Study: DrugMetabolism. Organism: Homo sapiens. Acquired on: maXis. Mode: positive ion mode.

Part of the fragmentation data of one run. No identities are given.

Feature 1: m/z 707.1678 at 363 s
mz:223.061 ab:3, mz:267.000 ab:1, mz:299.060 ab:1, mz:355.066 ab:3, mz:356.073 ab:2, mz:357.066 ab:5, mz:371.099 ab:1, mz:372.102 ab:2, mz:373.092 ab:4, mz:374.096 ab:3, mz:429.094 ab:2, mz:431.091 ab:2, mz:447.123 ab:2, mz:707.170 ab:100

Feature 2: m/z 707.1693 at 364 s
mz:223.061 ab:4, mz:225.057 ab:1, mz:297.077 ab:1, mz:299.058 ab:2, mz:300.081 ab:2, mz:343.014 ab:2, mz:357.068 ab:5, mz:371.101 ab:3, mz:373.103 ab:4, mz:429.082 ab:2, mz:431.102 ab:1, mz:446.126 ab:2, mz:447.126 ab:3, mz:707.169 ab:100

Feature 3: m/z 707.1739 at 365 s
mz:204.988 ab:4, mz:224.070 ab:4, mz:278.798 ab:3, mz:285.132 ab:4, mz:286.828 ab:3, mz:300.053 ab:5, mz:357.082 ab:5, mz:372.105 ab:4, mz:373.104 ab:3, mz:374.094 ab:3, mz:431.089 ab:5, mz:446.719 ab:4, mz:704.462 ab:4, mz:707.170 ab:100

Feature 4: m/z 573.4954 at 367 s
mz:80.948 ab:14, mz:129.109 ab:11, mz:195.970 ab:10, mz:235.919 ab:8, mz:244.849 ab:16, mz:287.991 ab:10, mz:297.820 ab:13, mz:341.801 ab:11, mz:383.034 ab:8, mz:441.358 ab:10, mz:443.219 ab:9, mz:454.284 ab:11, mz:458.379 ab:9, mz:573.493 ab:100

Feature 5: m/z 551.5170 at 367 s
mz:204.059 ab:36, mz:282.277 ab:75, mz:298.343 ab:40, mz:299.310 ab:65, mz:299.347 ab:35, mz:323.000 ab:40, mz:365.836 ab:46, mz:372.340 ab:40, mz:381.290 ab:53, mz:394.263 ab:35, mz:477.470 ab:36, mz:519.468 ab:39, mz:546.528 ab:40, mz:551.520 ab:100

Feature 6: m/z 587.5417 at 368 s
mz:181.082 ab:8, mz:182.093 ab:8, mz:198.859 ab:8, mz:271.138 ab:9, mz:299.139 ab:100, mz:300.142 ab:35, mz:311.287 ab:9, mz:336.115 ab:8, mz:337.811 ab:8, mz:377.271 ab:9, mz:520.750 ab:9, mz:541.515 ab:10, mz:573.403 ab:8, mz:585.470 ab:18

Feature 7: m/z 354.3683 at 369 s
mz:107.081 ab:12, mz:138.059 ab:11, mz:162.909 ab:9, mz:220.914 ab:10, mz:227.106 ab:11, mz:270.999 ab:6, mz:284.244 ab:9, mz:284.298 ab:6, mz:294.882 ab:9, mz:311.159 ab:9, mz:312.336 ab:13, mz:313.282 ab:8, mz:352.229 ab:11, mz:354.372 ab:100

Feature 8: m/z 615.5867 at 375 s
mz:82.941 ab:11, mz:140.897 ab:9, mz:220.098 ab:12, mz:233.056 ab:9, mz:238.895 ab:9, mz:276.985 ab:9, mz:283.830 ab:11, mz:413.236 ab:13, mz:482.123 ab:9, mz:511.670 ab:10, mz:576.989 ab:11, mz:600.098 ab:12, mz:613.368 ab:12, mz:615.580 ab:100

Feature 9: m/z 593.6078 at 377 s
mz:116.989 ab:11, mz:187.899 ab:10, mz:208.893 ab:12, mz:293.210 ab:11, mz:309.329 ab:57, mz:310.307 ab:100, mz:311.306 ab:19, mz:312.084 ab:11, mz:327.331 ab:14, mz:328.328 ab:15, mz:333.784 ab:13, mz:449.089 ab:11, mz:590.492 ab:13, mz:591.385 ab:14

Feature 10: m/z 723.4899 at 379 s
mz:242.986 ab:3, mz:288.942 ab:3, mz:327.076 ab:4, mz:383.147 ab:4, mz:495.263 ab:12, mz:551.313 ab:3, mz:552.335 ab:3, mz:607.389 ab:11, mz:663.453 ab:33, mz:664.450 ab:4, mz:685.368 ab:3, mz:685.436 ab:100, mz:686.443 ab:35, mz:687.442 ab:4

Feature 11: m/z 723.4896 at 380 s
mz:328.719 ab:2, mz:475.690 ab:2, mz:495.262 ab:3, mz:496.262 ab:2, mz:551.329 ab:5, mz:552.335 ab:4, mz:663.258 ab:3, mz:663.462 ab:19, mz:664.453 ab:8, mz:665.439 ab:2, mz:685.437 ab:100, mz:686.441 ab:41, mz:687.439 ab:6, mz:720.624 ab:2

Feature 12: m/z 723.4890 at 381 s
mz:439.201 ab:4, mz:495.267 ab:4, mz:534.192 ab:2, mz:551.328 ab:9, mz:607.395 ab:5, mz:608.402 ab:5, mz:663.459 ab:17, mz:664.457 ab:9, mz:665.462 ab:2, mz:685.434 ab:100, mz:686.439 ab:30, mz:687.443 ab:4

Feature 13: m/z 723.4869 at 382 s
mz:390.902 ab:2, mz:495.262 ab:6, mz:496.266 ab:3, mz:551.327 ab:8, mz:552.335 ab:2, mz:607.390 ab:7, mz:608.392 ab:8, mz:663.453 ab:15, mz:664.465 ab:6, mz:685.437 ab:100, mz:686.438 ab:34

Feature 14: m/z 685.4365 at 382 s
mz:644.220 ab:1, mz:685.437 ab:100

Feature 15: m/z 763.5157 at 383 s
mz:100.107 ab:14, mz:101.069 ab:100, mz:178.973 ab:15, mz:245.900 ab:13, mz:304.983 ab:11, mz:313.939 ab:9, mz:362.154 ab:10, mz:438.701 ab:9, mz:480.285 ab:11, mz:587.563 ab:10, mz:643.486 ab:12, mz:673.949 ab:13, mz:703.454 ab:11, mz:763.509 ab:10

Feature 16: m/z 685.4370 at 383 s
mz:685.260 ab:1, mz:685.436 ab:100, mz:685.558 ab:1, mz:685.762 ab:1

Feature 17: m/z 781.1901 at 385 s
mz:124.088 ab:4, mz:223.060 ab:4, mz:283.045 ab:3, mz:297.084 ab:3, mz:355.068 ab:7, mz:356.074 ab:4, mz:357.062 ab:8, mz:359.030 ab:3, mz:371.100 ab:7, mz:372.099 ab:9, mz:373.095 ab:4, mz:374.093 ab:3, mz:447.121 ab:4, mz:781.187 ab:100

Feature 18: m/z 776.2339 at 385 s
mz:223.064 ab:31, mz:266.999 ab:21, mz:297.080 ab:25, mz:299.058 ab:22, mz:301.059 ab:19, mz:355.066 ab:98, mz:356.074 ab:32, mz:359.034 ab:31, mz:371.102 ab:100, mz:372.101 ab:35, mz:429.088 ab:34, mz:430.088 ab:27, mz:445.120 ab:46, mz:503.106 ab:20

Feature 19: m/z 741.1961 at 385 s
mz:149.040 ab:38, mz:239.095 ab:32, mz:281.052 ab:37, mz:299.058 ab:100, mz:300.061 ab:24, mz:341.022 ab:29, mz:355.069 ab:20, mz:359.029 ab:21, mz:415.033 ab:17, mz:503.109 ab:28, mz:504.110 ab:18, mz:505.125 ab:18, mz:685.430 ab:20, mz:686.441 ab:24

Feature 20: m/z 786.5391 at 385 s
mz:124.084 ab:12, mz:209.033 ab:4, mz:251.054 ab:4, mz:257.961 ab:4, mz:359.075 ab:4, mz:470.963 ab:4, mz:495.259 ab:4, mz:496.269 ab:5, mz:545.283 ab:4, mz:574.896 ab:3, mz:663.452 ab:9, mz:782.197 ab:7, mz:783.189 ab:100, mz:784.186 ab:65

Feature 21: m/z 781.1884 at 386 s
mz:124.089 ab:4, mz:285.004 ab:4, mz:299.058 ab:5, mz:355.076 ab:4, mz:356.071 ab:5, mz:357.056 ab:4, mz:359.035 ab:3, mz:371.103 ab:12, mz:372.108 ab:5, mz:373.098 ab:4, mz:429.087 ab:3, mz:445.116 ab:5, mz:505.108 ab:3, mz:781.188 ab:100

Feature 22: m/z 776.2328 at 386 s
mz:299.058 ab:56, mz:355.069 ab:100, mz:356.067 ab:38, mz:357.061 ab:53, mz:359.023 ab:23, mz:371.101 ab:85, mz:372.095 ab:58, mz:373.104 ab:18, mz:429.083 ab:56, mz:430.090 ab:28, mz:445.116 ab:21, mz:446.124 ab:23, mz:503.111 ab:35, mz:505.100 ab:20

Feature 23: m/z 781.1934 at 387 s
mz:285.056 ab:6, mz:297.082 ab:7, mz:299.062 ab:9, mz:355.071 ab:11, mz:356.063 ab:9, mz:357.063 ab:6, mz:359.030 ab:8, mz:372.108 ab:6, mz:373.108 ab:6, mz:375.111 ab:6, mz:446.113 ab:7, mz:607.399 ab:8, mz:663.460 ab:7, mz:781.188 ab:100

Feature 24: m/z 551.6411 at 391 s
mz:80.952 ab:32, mz:101.069 ab:36, mz:185.885 ab:26, mz:194.011 ab:32, mz:245.025 ab:24, mz:298.342 ab:100, mz:310.280 ab:27, mz:326.142 ab:25, mz:333.244 ab:36, mz:385.865 ab:31, mz:391.990 ab:24, mz:419.083 ab:28, mz:470.382 ab:28, mz:549.425 ab:47

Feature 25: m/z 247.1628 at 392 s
mz:123.991 ab:12, mz:124.087 ab:100, mz:125.087 ab:14, mz:162.904 ab:10, mz:187.928 ab:5, mz:189.109 ab:16, mz:190.102 ab:7, mz:206.142 ab:21, mz:222.859 ab:4, mz:247.162 ab:20

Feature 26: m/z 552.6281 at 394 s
mz:80.947 ab:6, mz:164.079 ab:4, mz:181.193 ab:5, mz:264.202 ab:5, mz:298.334 ab:6, mz:298.850 ab:6, mz:313.061 ab:7, mz:381.191 ab:8, mz:405.193 ab:6, mz:426.851 ab:5, mz:550.389 ab:6, mz:550.561 ab:5, mz:550.627 ab:100, mz:552.633 ab:19

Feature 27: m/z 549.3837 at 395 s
mz:80.950 ab:31, mz:254.819 ab:31, mz:275.906 ab:31, mz:311.293 ab:30, mz:415.902 ab:27, mz:435.698 ab:30, mz:488.715 ab:31, mz:511.150 ab:46, mz:515.777 ab:29, mz:533.515 ab:30, mz:546.904 ab:31, mz:547.360 ab:31, mz:547.469 ab:60, mz:549.390 ab:100

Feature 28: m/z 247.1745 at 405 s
mz:80.945 ab:12, mz:107.965 ab:5, mz:124.085 ab:100, mz:125.092 ab:7, mz:128.980 ab:3, mz:133.995 ab:8, mz:165.112 ab:9, mz:189.111 ab:13, mz:204.861 ab:4, mz:204.970 ab:6, mz:206.138 ab:9, mz:223.975 ab:6

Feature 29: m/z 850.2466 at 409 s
mz:207.030 ab:23, mz:297.082 ab:24, mz:299.072 ab:15, mz:341.014 ab:33, mz:355.068 ab:100, mz:356.071 ab:34, mz:359.024 ab:31, mz:371.100 ab:71, mz:372.113 ab:23, mz:429.082 ab:26, mz:431.081 ab:19, mz:445.119 ab:32, mz:815.230 ab:16, mz:850.258 ab:18

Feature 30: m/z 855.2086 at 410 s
mz:223.061 ab:6, mz:281.047 ab:4, mz:297.084 ab:8, mz:299.061 ab:6, mz:355.067 ab:16, mz:356.064 ab:6, mz:357.060 ab:8, mz:372.099 ab:14, mz:373.093 ab:5, mz:431.078 ab:8, mz:446.118 ab:6, mz:447.114 ab:8, mz:852.250 ab:4, mz:855.207 ab:100

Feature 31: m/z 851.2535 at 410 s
mz:221.084 ab:18, mz:223.063 ab:23, mz:297.082 ab:23, mz:355.070 ab:69, mz:356.068 ab:24, mz:359.028 ab:26, mz:371.099 ab:100, mz:373.103 ab:30, mz:375.086 ab:20, mz:429.089 ab:26, mz:430.095 ab:19, mz:445.121 ab:64, mz:446.122 ab:19, mz:503.113 ab:36

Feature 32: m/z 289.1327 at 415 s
mz:80.947 ab:100, mz:82.945 ab:20, mz:136.023 ab:10, mz:153.128 ab:11, mz:158.963 ab:13, mz:162.998 ab:11, mz:166.095 ab:10, mz:184.888 ab:15, mz:194.014 ab:9, mz:242.839 ab:11, mz:264.898 ab:9, mz:271.914 ab:8, mz:286.733 ab:9, mz:287.115 ab:10

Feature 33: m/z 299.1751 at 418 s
mz:82.943 ab:100, mz:107.966 ab:93, mz:233.898 ab:81, mz:235.098 ab:55, mz:235.896 ab:98, mz:255.139 ab:64, mz:257.113 ab:62, mz:282.091 ab:95, mz:297.184 ab:45

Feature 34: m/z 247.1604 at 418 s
mz:80.946 ab:8, mz:124.086 ab:100, mz:125.079 ab:16, mz:125.098 ab:7, mz:125.864 ab:4, mz:129.931 ab:7, mz:137.060 ab:10, mz:165.107 ab:8, mz:166.106 ab:5, mz:175.912 ab:8, mz:184.969 ab:9, mz:189.111 ab:4, mz:190.092 ab:5, mz:235.896 ab:13

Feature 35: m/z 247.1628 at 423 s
mz:80.947 ab:6, mz:93.997 ab:4, mz:107.963 ab:3, mz:124.085 ab:100, mz:125.091 ab:11, mz:148.083 ab:11, mz:165.113 ab:6, mz:165.152 ab:4, mz:172.058 ab:3, mz:202.981 ab:4, mz:204.851 ab:3, mz:206.124 ab:3, mz:207.142 ab:5, mz:247.162 ab:24

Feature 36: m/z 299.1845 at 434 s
mz:80.947 ab:5, mz:82.944 ab:8, mz:90.973 ab:7, mz:163.001 ab:11, mz:168.136 ab:10, mz:175.992 ab:9, mz:211.125 ab:7, mz:241.043 ab:13, mz:254.171 ab:7, mz:299.181 ab:100

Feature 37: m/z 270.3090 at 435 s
mz:144.994 ab:6, mz:186.007 ab:6, mz:270.312 ab:100

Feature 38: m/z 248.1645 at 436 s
mz:80.947 ab:7, mz:124.085 ab:100, mz:125.079 ab:6, mz:148.087 ab:6, mz:165.119 ab:11, mz:175.985 ab:5, mz:183.972 ab:4, mz:206.138 ab:16

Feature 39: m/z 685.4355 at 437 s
mz:278.806 ab:10, mz:306.173 ab:11, mz:329.094 ab:9, mz:338.840 ab:10, mz:388.899 ab:12, mz:404.061 ab:9, mz:517.403 ab:11, mz:520.945 ab:9, mz:521.796 ab:12, mz:637.856 ab:11, mz:671.857 ab:9, mz:683.433 ab:21, mz:683.460 ab:16, mz:685.441 ab:100

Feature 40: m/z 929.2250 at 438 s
mz:216.920 ab:11, mz:235.910 ab:14, mz:285.846 ab:15, mz:298.866 ab:18, mz:360.762 ab:10, mz:371.100 ab:12, mz:373.081 ab:10, mz:430.086 ab:17, mz:544.747 ab:10, mz:568.662 ab:10, mz:604.927 ab:10, mz:649.422 ab:11, mz:731.657 ab:11, mz:929.229 ab:100

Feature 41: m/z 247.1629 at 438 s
mz:123.112 ab:2, mz:124.085 ab:100, mz:148.086 ab:5, mz:166.114 ab:3, mz:205.861 ab:3, mz:206.138 ab:12, mz:207.137 ab:6, mz:227.065 ab:4, mz:240.869 ab:6, mz:247.165 ab:16

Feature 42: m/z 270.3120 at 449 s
mz:90.973 ab:3, mz:112.118 ab:5, mz:124.085 ab:4, mz:154.072 ab:3, mz:172.079 ab:3, mz:184.203 ab:4, mz:186.220 ab:8, mz:189.108 ab:4, mz:213.111 ab:4, mz:230.141 ab:4, mz:254.240 ab:6, mz:270.312 ab:100
